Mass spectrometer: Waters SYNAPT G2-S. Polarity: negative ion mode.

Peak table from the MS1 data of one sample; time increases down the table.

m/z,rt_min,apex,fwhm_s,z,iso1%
198.112,5.94,4.0e3,8,-,-
303.214,5.94,3.5e3,5,-,-
429.206,5.94,2.8e3,4,1,30
373.182,5.94,2.5e3,5,1,24
383.039,5.94,2.0e3,12,1,20
239.067,5.94,1.9e3,4,-,-
497.069,5.94,1.4e3,11,-,-
359.167,5.94,1.3e3,7,-,-
345.152,5.94,1.3e3,4,-,-
240.122,5.94,1.2e3,4,-,-
183.101,5.94,1.1e3,8,-,-
591.219,5.94,1.1e3,8,-,-
288.125,5.94,9.7e2,6,-,-
529.057,5.94,8.7e2,16,-,-
417.208,5.94,8.6e2,11,-,-
425.176,5.94,6.8e2,9,-,-
164.071,5.94,6.6e2,11,-,-
397.142,5.94,5.7e2,8,-,-
301.035,5.94,5.6e2,5,-,-
405.206,5.94,5.0e2,13,-,-
244.997,5.94,4.4e2,7,-,-
284.034,5.94,4.3e2,8,-,-
257.046,5.94,4.0e2,14,-,-
543.025,5.94,4.0e2,16,-,-
423.162,5.94,4.0e2,22,-,-
560.108,5.94,3.8e2,10,-,-
413.049,5.94,3.4e2,6,-,-
291.142,5.96,3.1e3,4,-,-
267.121,5.96,2.8e3,4,-,-
299.054,5.96,2.7e3,4,-,-
155.107,5.96,2.6e3,5,-,-
175.024,5.96,1.6e3,8,-,-
113.024,5.96,1.5e3,9,-,-
359.130,5.96,1.1e3,4,-,-
137.097,5.96,9.8e2,7,-,-
229.143,5.96,8.7e2,5,-,-
193.034,5.96,7.7e2,16,-,-
362.159,5.96,7.6e2,12,-,-
543.038,5.96,5.8e2,11,-,-
427.192,5.96,5.3e2,18,-,-
405.174,5.96,4.2e2,7,-,-
798.146,5.96,4.0e2,5,-,-
173.997,5.96,3.0e2,15,-,-
353.029,5.96,3.0e2,6,-,-
481.155,5.98,3.9e3,4,-,-
589.105,5.98,1.1e3,4,-,-
401.176,5.98,1.1e3,5,-,-
416.188,5.98,1.0e3,5,-,-
245.137,5.98,9.5e2,6,-,-
486.174,5.98,9.2e2,6,-,-
232.993,5.98,9.0e2,9,-,-
508.215,5.98,7.9e2,4,-,-
267.159,5.98,5.6e2,7,-,-
261.005,5.98,5.2e2,14,-,-
297.133,5.98,4.9e2,6,-,-
405.068,5.98,4.4e2,9,-,-
339.033,5.98,3.7e2,10,-,-
315.179,5.98,3.4e2,5,-,-
383.203,5.98,3.2e2,6,-,-
447.086,5.98,3.0e2,8,-,-
409.145,5.98,2.7e2,13,-,-
271.105,5.98,2.6e2,4,-,-
197.153,5.99,1.9e3,5,-,-
455.183,5.99,1.9e3,5,-,-
292.153,5.99,1.3e3,4,-,-
457.199,5.99,1.2e3,5,-,-
371.131,5.99,1.2e3,7,-,-
409.182,5.99,8.7e2,5,-,-
403.156,5.99,8.1e2,7,-,-
461.103,5.99,7.4e2,5,-,-
332.150,5.99,5.3e2,7,-,-
292.118,5.99,4.6e2,9,-,-
577.111,5.99,3.6e2,8,-,-
607.122,5.99,2.8e2,17,-,-
528.047,5.99,2.8e2,24,-,-
572.995,5.99,2.4e2,6,-,-
364.993,6.01,3.2e3,8,1,18
200.128,6.01,2.4e3,5,-,-
199.006,6.01,2.1e3,9,-,-
285.038,6.01,1.9e3,8,1,12
343.173,6.01,1.6e3,6,-,-
404.169,6.01,1.6e3,11,-,-
415.191,6.01,1.5e3,5,-,-
413.176,6.01,1.5e3,5,-,-
229.017,6.01,1.4e3,6,-,-
269.137,6.01,1.3e3,8,-,-
463.119,6.01,1.2e3,4,1,50
230.138,6.01,1.2e3,4,-,-
285.169,6.01,1.2e3,6,-,-
535.044,6.01,1.0e3,8,-,-
217.016,6.01,9.4e2,8,-,-
509.033,6.01,9.2e2,12,-,-
367.171,6.01,8.1e2,3,-,-
797.143,6.01,6.6e2,7,-,-
379.171,6.01,4.9e2,12,-,-
343.210,6.01,4.8e2,7,-,-
253.142,6.01,4.5e2,11,-,-
443.223,6.01,4.0e2,11,-,-
477.098,6.01,3.9e2,8,-,-
377.169,6.01,3.2e2,8,-,-
381.189,6.01,2.6e2,6,-,-
541.021,6.03,4.4e3,9,-,-
281.137,6.03,3.3e3,11,-,-
348.999,6.03,3.2e3,18,-,-
411.197,6.03,1.9e3,6,1,33
273.169,6.03,1.7e3,5,-,-
432.220,6.03,1.4e3,5,-,-
375.198,6.03,1.1e3,5,-,-
463.153,6.03,9.9e2,11,-,-
199.096,6.03,9.1e2,4,-,-
270.169,6.03,8.2e2,6,-,-
347.168,6.03,8.1e2,3,-,-
313.163,6.03,8.0e2,6,-,-
232.974,6.03,8.0e2,11,-,-
255.158,6.03,7.6e2,4,-,-
378.155,6.03,7.1e2,8,-,-
495.217,6.03,6.2e2,5,-,-
162.022,6.03,5.7e2,5,-,-
219.136,6.03,5.4e2,4,-,-
354.986,6.03,4.4e2,4,-,-
399.160,6.03,3.7e2,14,-,-
275.003,6.03,3.2e2,5,-,-
385.182,6.04,1.8e3,4,-,-
116.034,6.04,1.2e3,4,-,-
553.095,6.04,6.1e2,7,-,-
434.851,6.09,1.4e3,5,-,-
434.770,6.09,1.3e3,3,-,-
435.072,6.09,8.7e2,7,-,-
906.709,6.09,7.0e2,7,-,-
213.112,6.11,2.5e3,6,-,-
439.105,6.11,1.2e3,7,-,-
438.679,6.11,1.2e3,8,-,-
438.698,6.11,1.1e3,7,3,121
689.976,6.11,1.1e3,5,2,90
438.820,6.11,1.1e3,8,-,-
439.008,6.11,9.5e2,7,-,-
438.129,6.11,8.8e2,5,-,-
437.938,6.11,7.9e2,6,-,-
909.998,6.11,5.6e2,6,-,-
438.965,6.12,1.5e3,7,-,-
438.708,6.12,1.5e3,4,-,-
439.216,6.12,1.3e3,5,-,-
437.673,6.12,1.3e3,6,-,-
437.965,6.12,1.3e3,6,-,-
909.821,6.12,1.2e3,3,-,-
438.663,6.12,1.1e3,4,-,-
439.259,6.12,1.1e3,6,-,-
909.354,6.12,9.8e2,5,3,124
909.614,6.12,9.7e2,6,2,59
439.132,6.12,9.5e2,7,-,-
688.614,6.12,9.3e2,5,2,54
437.988,6.12,9.3e2,7,-,-
437.777,6.12,9.3e2,5,-,-
439.116,6.12,8.9e2,6,-,-
690.607,6.12,8.7e2,4,-,-
437.705,6.12,8.6e2,7,-,-
908.783,6.12,8.4e2,4,-,-
909.560,6.12,8.3e2,7,3,88
909.440,6.12,8.0e2,5,-,-
688.771,6.12,7.9e2,5,-,-
689.874,6.12,7.6e2,5,3,145
690.192,6.12,6.8e2,6,-,-
438.002,6.12,6.7e2,7,-,-
688.743,6.12,6.7e2,6,-,-
688.557,6.12,6.4e2,7,2,126
910.167,6.12,6.4e2,7,-,-
909.408,6.12,6.0e2,5,-,-
688.670,6.12,6.0e2,5,2,80
690.452,6.12,5.2e2,4,-,-
438.890,6.14,1.4e3,5,-,-
439.093,6.14,1.4e3,7,-,-
437.905,6.14,1.3e3,7,-,-
439.075,6.14,1.2e3,6,3,67
689.823,6.14,1.1e3,6,-,-
437.930,6.14,1.0e3,6,2,67
437.845,6.14,9.6e2,7,-,-
438.086,6.14,9.4e2,5,-,-
438.162,6.14,9.3e2,6,-,-
690.285,6.14,9.1e2,10,-,-
437.882,6.14,8.7e2,6,3,59
438.646,6.14,8.4e2,4,3,129
437.869,6.14,8.3e2,6,-,-
909.644,6.14,7.7e2,6,-,-
690.434,6.14,7.5e2,6,-,-
688.935,6.14,7.2e2,5,-,-
688.533,6.14,7.1e2,5,3,169
439.143,6.14,7.1e2,10,-,-
437.746,6.14,6.7e2,6,-,-
908.920,6.14,6.4e2,6,-,-
908.809,6.14,5.9e2,8,-,-
909.380,6.14,5.8e2,7,3,121
688.953,6.14,5.7e2,8,-,-
909.155,6.14,4.6e2,8,-,-
402.166,6.16,2.7e3,4,-,-
439.051,6.16,1.4e3,8,3,68
437.852,6.16,1.4e3,9,-,-
437.895,6.16,1.3e3,4,-,-
439.159,6.16,1.3e3,6,-,-
690.123,6.16,1.1e3,5,-,-
438.195,6.16,1.1e3,8,3,57
909.523,6.16,1.0e3,7,-,-
439.353,6.16,9.3e2,6,-,-
437.918,6.16,9.0e2,8,-,-
908.696,6.16,7.9e2,5,2,78
437.722,6.16,7.0e2,7,3,124
445.164,6.16,5.8e2,7,-,-
688.420,6.16,5.2e2,6,-,-
437.619,6.16,4.8e2,6,3,125
909.329,6.16,4.1e2,9,-,-
439.188,6.18,1.2e3,9,-,-
439.083,6.18,1.1e3,7,-,-
438.471,6.18,8.5e2,6,-,-
435.055,6.18,6.3e2,5,-,-
431.223,6.19,2.5e3,5,-,-
388.200,6.19,1.0e3,7,-,-
201.112,6.21,3.7e3,4,-,-
381.154,6.21,2.4e3,5,-,-
456.165,6.21,1.3e3,6,-,-
213.112,6.21,1.2e3,4,-,-
489.097,6.21,1.1e3,11,-,-
387.161,6.23,2.6e3,4,-,-
354.985,6.23,4.9e2,6,-,-
459.216,6.23,4.6e2,8,-,-
514.066,6.23,4.3e2,22,-,-
254.051,6.23,4.0e2,14,-,-
210.112,6.26,3.7e3,4,-,-
489.061,6.26,1.9e3,5,-,-
347.169,6.26,8.3e2,5,-,-
495.217,6.26,7.3e2,8,-,-
475.118,6.27,2.0e3,3,-,-
255.158,6.27,1.9e3,6,-,-
165.018,6.27,1.5e3,3,-,-
218.995,6.27,1.4e3,7,-,-
553.094,6.27,1.2e3,23,1,42
445.241,6.27,1.0e3,7,-,-
425.177,6.27,8.9e2,9,-,-
162.022,6.27,8.5e2,5,-,-
413.177,6.27,7.1e2,15,-,-
217.015,6.27,6.5e2,11,-,-
284.148,6.27,5.1e2,6,-,-
407.002,6.27,4.4e2,12,-,-
529.053,6.27,4.1e2,4,-,-
370.980,6.27,4.0e2,8,-,-
404.171,6.27,2.9e2,5,-,-
371.129,6.29,2.3e3,4,-,-
429.205,6.29,9.6e2,11,-,-
399.161,6.29,9.3e2,4,-,-
204.979,6.29,8.7e2,6,-,-
557.126,6.29,8.3e2,11,-,-
264.123,6.29,7.0e2,6,-,-
262.109,6.29,5.0e2,4,-,-
337.128,6.31,3.0e3,3,-,-
475.082,6.31,2.3e3,7,-,-
411.161,6.31,1.9e3,3,-,-
271.153,6.31,1.5e3,9,-,-
423.121,6.31,1.0e3,3,-,-
563.262,6.31,9.3e2,4,-,-
427.157,6.31,9.2e2,3,-,-
509.033,6.31,5.9e2,19,-,-
320.933,6.31,3.3e2,6,-,-
473.066,6.32,4.9e3,5,-,-
351.014,6.32,4.8e3,10,1,18
196.097,6.32,1.6e3,5,-,-
375.198,6.32,1.6e3,4,-,-
385.182,6.32,1.6e3,6,-,-
527.036,6.32,6.7e2,8,-,-
395.164,6.32,3.8e2,13,-,-
381.024,6.32,3.3e2,10,-,-
467.152,6.32,3.1e2,6,-,-
405.067,6.32,2.6e2,6,-,-
200.128,6.34,3.6e3,4,-,-
297.168,6.34,1.6e3,5,-,-
403.192,6.34,7.1e2,10,-,-
407.129,6.34,5.6e2,11,-,-
181.052,6.34,4.7e2,10,-,-
433.202,6.34,4.5e2,13,-,-
525.226,6.36,4.1e3,5,1,27
113.024,6.36,3.9e3,7,-,-
282.132,6.36,3.4e3,3,-,-
375.152,6.36,2.8e3,3,-,-
155.107,6.36,2.2e3,3,-,-
193.034,6.36,1.3e3,4,-,-
377.141,6.36,1.2e3,3,-,-
455.185,6.36,9.4e2,9,1,35
341.120,6.36,8.5e2,11,-,-
399.197,6.36,8.1e2,5,-,-
349.161,6.36,7.8e2,15,-,-
352.118,6.36,5.4e2,4,-,-
529.062,6.36,3.7e2,18,-,-
215.127,6.38,2.8e3,4,-,-
304.119,6.38,2.4e3,5,-,-
429.172,6.38,1.1e3,7,-,-
417.207,6.38,9.6e2,17,-,-
459.216,6.38,8.1e2,8,-,-
162.022,6.38,7.0e2,6,-,-
349.128,6.38,7.0e2,7,-,-
294.168,6.38,6.5e2,8,-,-
359.166,6.38,5.5e2,13,-,-
392.989,6.38,4.8e2,12,-,-
377.125,6.38,3.3e2,7,-,-
421.184,6.38,3.1e2,6,-,-
457.201,6.39,2.3e3,7,1,22
367.009,6.39,1.9e3,7,-,-
393.060,6.39,1.5e3,13,-,-
263.127,6.39,9.4e2,7,-,-
235.132,6.39,8.5e2,8,-,-
389.177,6.39,8.1e2,12,-,-
229.142,6.39,5.6e2,8,-,-
353.012,6.39,3.1e2,6,-,-
270.168,6.41,2.4e3,4,-,-
249.114,6.41,2.2e3,7,-,-
292.119,6.41,1.8e3,6,-,-
163.039,6.41,1.4e3,6,-,-
348.145,6.41,1.2e3,5,-,-
388.174,6.41,1.0e3,5,-,-
367.171,6.41,6.9e2,10,-,-
389.213,6.41,6.5e2,12,-,-
257.137,6.41,4.1e2,11,-,-
161.099,6.44,4.6e3,5,-,-
257.080,6.44,4.0e3,6,1,16
475.081,6.44,1.5e3,5,-,-
121.029,6.44,8.2e2,11,-,-
391.193,6.44,3.7e2,13,-,-
212.128,6.46,3.0e3,5,-,-
268.034,6.46,2.7e3,5,-,-
473.066,6.46,2.2e3,5,-,-
356.150,6.46,1.9e3,7,1,25
515.149,6.46,1.5e3,5,-,-
297.038,6.46,1.3e3,3,-,-
367.045,6.46,1.2e3,9,-,-
258.989,6.46,1.1e3,80,-,-
267.123,6.46,9.2e2,7,-,-
543.038,6.46,5.0e2,7,-,-
473.268,6.46,3.8e2,6,-,-
299.184,6.46,3.7e2,21,-,-
203.081,6.46,3.4e2,16,-,-
413.212,6.47,4.2e3,4,1,20
241.085,6.47,3.2e3,12,1,16
364.175,6.47,1.7e3,5,-,-
309.132,6.47,1.5e3,7,-,-
411.197,6.47,1.2e3,9,-,-
378.154,6.47,7.6e2,13,-,-
266.138,6.47,7.1e2,8,-,-
365.120,6.47,4.4e2,5,-,-
214.964,6.47,3.8e2,30,-,-
244.099,6.47,3.4e2,6,-,-
323.146,6.47,3.3e2,12,-,-
215.127,6.49,2.9e3,4,-,-
665.067,6.49,2.4e3,7,-,-
495.216,6.49,1.7e3,8,-,-
440.987,6.49,1.5e3,12,-,-
222.112,6.49,8.5e2,6,-,-
389.026,6.49,7.0e2,5,-,-
681.040,6.49,5.6e2,8,-,-
400.996,6.49,5.5e2,10,-,-
426.156,6.49,4.6e2,5,-,-
363.014,6.49,4.6e2,17,-,-
394.064,6.49,3.9e2,10,-,-
431.188,6.49,3.8e2,9,-,-
674.125,6.49,3.6e2,6,-,-
197.008,6.49,2.4e2,10,-,-
343.022,6.51,3.1e3,7,-,-
379.008,6.51,1.9e3,11,-,-
255.158,6.51,1.3e3,10,-,-
691.175,6.51,1.2e3,4,1,34
643.085,6.51,1.1e3,6,-,-
268.152,6.51,9.6e2,4,-,-
660.111,6.51,9.4e2,5,1,35
512.262,6.51,9.0e2,4,1,48
362.159,6.51,7.9e2,14,-,-
404.993,6.51,5.3e2,12,-,-
688.140,6.51,4.6e2,6,-,-
265.106,6.51,4.4e2,8,-,-
315.178,6.51,3.0e2,7,-,-
456.959,6.51,2.5e2,6,-,-
427.191,6.52,3.1e3,5,1,24
385.181,6.52,2.4e3,4,-,-
470.179,6.52,1.8e3,6,1,33
419.223,6.52,1.7e3,5,1,20
116.035,6.52,1.3e3,3,-,-
295.152,6.52,1.1e3,5,-,-
201.111,6.52,1.1e3,4,-,-
541.022,6.52,8.3e2,28,-,-
265.142,6.52,8.2e2,6,-,-
135.044,6.52,7.6e2,16,-,-
358.996,6.52,7.3e2,6,-,-
349.199,6.52,5.6e2,5,-,-
313.162,6.52,5.4e2,18,-,-
359.127,6.52,2.6e2,4,-,-
377.065,6.54,4.8e3,8,1,20
467.187,6.54,3.3e3,4,-,-
270.168,6.54,3.2e3,6,-,-
358.129,6.54,2.8e3,4,-,-
245.047,6.54,1.9e3,9,-,-
299.053,6.54,1.6e3,9,-,-
345.145,6.54,1.3e3,9,-,-
275.003,6.54,1.1e3,10,-,-
437.176,6.54,7.3e2,4,-,-
401.176,6.56,4.7e3,5,-,-
232.974,6.56,1.0e3,43,-,-
